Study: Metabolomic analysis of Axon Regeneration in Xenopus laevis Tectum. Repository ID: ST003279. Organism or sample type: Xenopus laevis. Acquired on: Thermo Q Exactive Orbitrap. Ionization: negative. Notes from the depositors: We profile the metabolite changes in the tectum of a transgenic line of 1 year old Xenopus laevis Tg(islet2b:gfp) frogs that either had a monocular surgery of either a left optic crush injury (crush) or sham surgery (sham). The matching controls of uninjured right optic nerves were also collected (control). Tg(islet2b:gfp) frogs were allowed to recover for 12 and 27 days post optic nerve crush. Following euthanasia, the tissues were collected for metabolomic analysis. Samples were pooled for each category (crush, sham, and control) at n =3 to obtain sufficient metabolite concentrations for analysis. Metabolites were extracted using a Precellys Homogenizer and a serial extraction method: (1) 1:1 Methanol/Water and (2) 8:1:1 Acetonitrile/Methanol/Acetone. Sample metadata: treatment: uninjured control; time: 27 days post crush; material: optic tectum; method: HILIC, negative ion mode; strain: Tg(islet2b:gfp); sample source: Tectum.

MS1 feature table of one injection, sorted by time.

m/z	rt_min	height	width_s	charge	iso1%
156.0559	0.12	1.7e4	6	-	-
84.9499	0.12	1.6e4	5	-	-
87.7211	0.12	1.6e4	6	-	-
258.0467	0.12	1.6e4	6	-	-
126.8799	0.12	1.5e4	5	-	-
248.8871	0.12	1.5e4	7	-	-
236.0959	0.12	1.5e4	10	-	-
146.8910	0.12	1.3e4	8	-	-
170.9436	0.12	1.3e4	24	-	-
202.8021	0.12	1.2e4	5	-	-
267.9532	0.12	1.1e4	8	-	-
90.9969	0.12	9.2e3	21	-	-
90.9791	0.12	7.8e3	18	-	-
306.9669	0.12	6.1e3	8	-	-
177.8648	0.17	2.8e4	16	-	-
181.8601	0.17	7.3e3	8	-	-
180.8990	0.24	7.7e4	4	-	-
186.1031	0.24	7.5e4	4	1	16
443.6786	0.24	7.0e4	4	-	-
82.9529	0.24	7.0e4	4	-	-
107.9927	0.24	6.9e4	4	-	-
157.8716	0.24	6.2e4	14	-	-
437.6877	0.24	6.1e4	5	-	-
236.0869	0.24	4.4e4	4	-	-
105.9593	0.24	4.2e4	6	-	-
115.9196	0.24	4.1e4	5	-	-
171.8313	0.24	4.0e4	4	-	-
383.1574	0.24	3.9e4	4	-	-
203.7987	0.24	3.8e4	4	-	-
159.8686	0.24	3.6e4	4	-	-
129.9748	0.24	3.4e4	8	-	-
445.6756	0.24	3.3e4	5	-	-
173.9255	0.24	3.3e4	6	-	-
218.8169	0.24	3.2e4	4	-	-
161.8415	0.24	3.0e4	5	-	-
163.8462	0.24	2.6e4	5	-	-
179.8397	0.24	2.6e4	8	-	-
171.8299	0.24	2.4e4	4	-	-
232.1090	0.24	2.3e4	6	-	-
163.8966	0.24	2.3e4	4	-	-
159.8444	0.24	2.2e4	14	-	-
467.7156	0.24	2.1e4	5	-	-
182.8994	0.24	1.7e4	9	-	-
300.0968	0.24	1.6e4	6	-	-
249.9422	0.24	1.6e4	6	-	-
222.8110	0.24	1.5e4	15	-	-
134.8936	0.24	1.4e4	5	-	-
413.6504	0.24	1.1e4	5	-	-
277.1308	0.24	1.1e4	15	-	-
135.0190	0.24	9.2e3	5	-	-
100.9031	0.24	6.8e3	10	-	-
131.0352	0.24	6.4e3	9	-	-
140.0043	0.24	4.3e3	14	-	-
163.9849	0.24	4.0e3	10	-	-
187.8938	0.25	9.9e3	14	-	-
134.8628	0.29	2.6e4	8	-	-
384.9359	0.29	1.7e4	10	-	-
118.0136	0.29	1.1e4	12	-	-
311.1691	0.29	9.2e3	9	-	-
81.9770	0.29	7.0e3	14	-	-
268.0610	0.29	6.2e3	9	-	-
107.9927	0.31	6.1e4	5	-	-
142.8957	0.31	4.9e4	4	-	-
179.8617	0.31	2.6e4	4	-	-
144.8940	0.31	2.0e4	5	-	-
84.9500	0.31	1.8e4	14	-	-
181.8603	0.31	1.3e4	6	-	-
98.9056	0.31	1.2e4	6	-	-
194.8552	0.31	1.1e4	13	-	-
126.9349	0.31	9.2e3	20	-	-
100.9038	0.31	7.3e3	9	-	-
227.7936	0.31	6.4e3	7	-	-
200.8714	0.31	5.9e3	14	-	-
214.1347	0.32	8.1e4	6	1	18
186.1032	0.32	8.1e4	6	-	-
164.0041	0.32	8.0e4	8	-	-
148.0065	0.32	7.9e4	4	-	-
305.9635	0.32	7.5e4	7	1	10
157.8703	0.32	6.4e4	4	-	-
443.6788	0.32	6.4e4	7	-	-
172.8672	0.32	6.3e4	6	-	-
158.8459	0.32	6.3e4	5	-	-
200.1189	0.32	6.3e4	6	1	11
231.9316	0.32	6.2e4	4	-	-
135.9700	0.32	6.2e4	4	-	-
191.0000	0.32	6.1e4	6	-	-
248.9606	0.32	5.7e4	4	-	-
105.9593	0.32	5.0e4	6	-	-
173.0844	0.32	4.5e4	6	-	-
146.9377	0.32	4.2e4	7	-	-
235.9260	0.32	3.7e4	9	-	-
115.9196	0.32	3.5e4	7	-	-
189.9311	0.32	3.5e4	7	-	-
220.8141	0.32	3.4e4	6	-	-
215.8682	0.32	3.4e4	5	-	-
161.8416	0.32	3.4e4	6	-	-
166.8325	0.32	3.4e4	6	-	-
181.8369	0.32	3.3e4	8	-	-
138.0046	0.32	3.3e4	15	-	-
309.9586	0.32	3.3e4	5	-	-
182.8961	0.32	3.3e4	6	-	-
316.9483	0.32	3.2e4	6	-	-
178.8149	0.32	3.1e4	5	-	-
218.8170	0.32	3.1e4	7	-	-
176.8167	0.32	3.1e4	5	-	-
123.9010	0.32	2.9e4	4	-	-
161.8491	0.32	2.8e4	6	-	-
144.9909	0.32	2.8e4	39	-	-
391.1895	0.32	2.8e4	7	-	-
250.1118	0.32	2.7e4	6	-	-
222.0802	0.32	2.7e4	6	-	-
224.8034	0.32	2.7e4	5	-	-
445.6760	0.32	2.6e4	7	-	-
467.7158	0.32	2.4e4	6	-	-
264.9347	0.32	2.4e4	5	-	-
265.8513	0.32	2.4e4	12	-	-
179.8397	0.32	2.4e4	7	-	-
118.0036	0.32	2.4e4	28	-	-
203.8440	0.32	2.3e4	7	-	-
332.9222	0.32	2.3e4	12	-	-
126.8800	0.32	2.3e4	5	-	-
186.0014	0.32	2.3e4	13	-	-
163.8462	0.32	2.2e4	6	-	-
136.9088	0.32	2.1e4	7	-	-
328.1282	0.32	2.0e4	7	-	-
253.8270	0.32	2.0e4	6	-	-
256.8222	0.32	1.9e4	12	-	-
217.8653	0.32	1.9e4	13	-	-
179.9022	0.32	1.9e4	6	-	-
260.1407	0.32	1.6e4	4	-	-
177.8442	0.32	1.5e4	13	-	-
191.8546	0.32	1.5e4	10	-	-
261.8136	0.32	1.4e4	12	-	-
471.7101	0.32	1.4e4	17	-	-
145.9227	0.32	1.4e4	15	-	-
418.0814	0.32	1.4e4	8	-	-
209.0613	0.32	1.3e4	14	-	-
241.7578	0.32	1.3e4	8	-	-
225.8972	0.32	1.3e4	13	-	-
169.8733	0.32	1.3e4	13	-	-
108.9345	0.32	1.2e4	13	-	-
121.0033	0.32	1.2e4	7	-	-
258.9161	0.32	1.2e4	12	-	-
182.9881	0.32	1.2e4	6	-	-
152.9246	0.32	1.2e4	12	-	-
245.9474	0.32	1.2e4	12	-	-
185.8652	0.32	1.1e4	8	-	-
246.1249	0.32	1.1e4	15	-	-
273.8276	0.32	1.1e4	5	-	-
243.7553	0.32	1.1e4	10	-	-
238.9316	0.32	1.1e4	9	-	-
174.8643	0.32	1.0e4	8	-	-
124.9540	0.32	1.0e4	5	-	-
411.6533	0.32	9.7e3	7	-	-
249.0994	0.32	9.5e3	7	-	-
239.7604	0.32	9.1e3	12	-	-
423.2076	0.32	8.9e3	16	-	-
171.8704	0.32	8.6e3	6	-	-
226.8012	0.32	8.5e3	7	-	-
238.0931	0.32	7.9e3	5	-	-
275.8244	0.32	7.8e3	14	-	-
88.0028	0.32	7.8e3	14	-	-
214.8796	0.32	7.7e3	12	-	-
387.0784	0.32	7.6e3	12	-	-
452.9234	0.32	7.6e3	16	-	-
252.1089	0.32	6.6e3	10	-	-
254.0123	0.32	6.6e3	9	-	-
789.5076	0.32	6.3e3	22	-	-
126.9040	0.32	5.8e3	9	-	-
232.7634	0.32	5.8e3	10	-	-
296.9818	0.32	4.5e3	23	-	-
395.1761	0.32	4.3e3	12	-	-
352.0730	0.34	3.6e4	5	-	-
344.9793	0.34	2.2e4	29	-	-
224.9826	0.34	1.5e4	13	-	-
154.9228	0.36	6.1e3	15	-	-
337.0817	0.36	3.5e3	22	-	-
196.8110	0.38	6.1e4	4	-	-
231.0710	0.38	1.7e4	7	-	-
423.2233	0.38	5.0e3	3	-	-
789.5221	0.38	3.9e3	5	-	-
105.9593	0.41	2.9e4	3	-	-
162.8388	0.45	7.5e4	6	-	-
148.9517	0.46	8.7e3	16	-	-
131.0352	0.46	5.2e3	4	-	-
157.8715	0.48	6.3e4	5	-	-
189.8576	0.48	5.6e4	5	-	-
170.8702	0.48	4.6e4	5	-	-
180.9724	0.48	3.9e4	4	-	-
158.8459	0.48	3.3e4	5	-	-
172.8672	0.48	3.1e4	6	-	-
138.0047	0.48	3.1e4	12	-	-
137.0082	0.48	2.7e4	3	-	-
146.9378	0.48	2.5e4	5	-	-
173.0844	0.48	2.2e4	6	-	-
166.8325	0.48	2.0e4	9	-	-
172.0913	0.48	1.4e4	13	-	-
224.8034	0.48	1.2e4	5	-	-
126.8800	0.48	9.8e3	5	-	-
191.8546	0.48	9.1e3	8	-	-
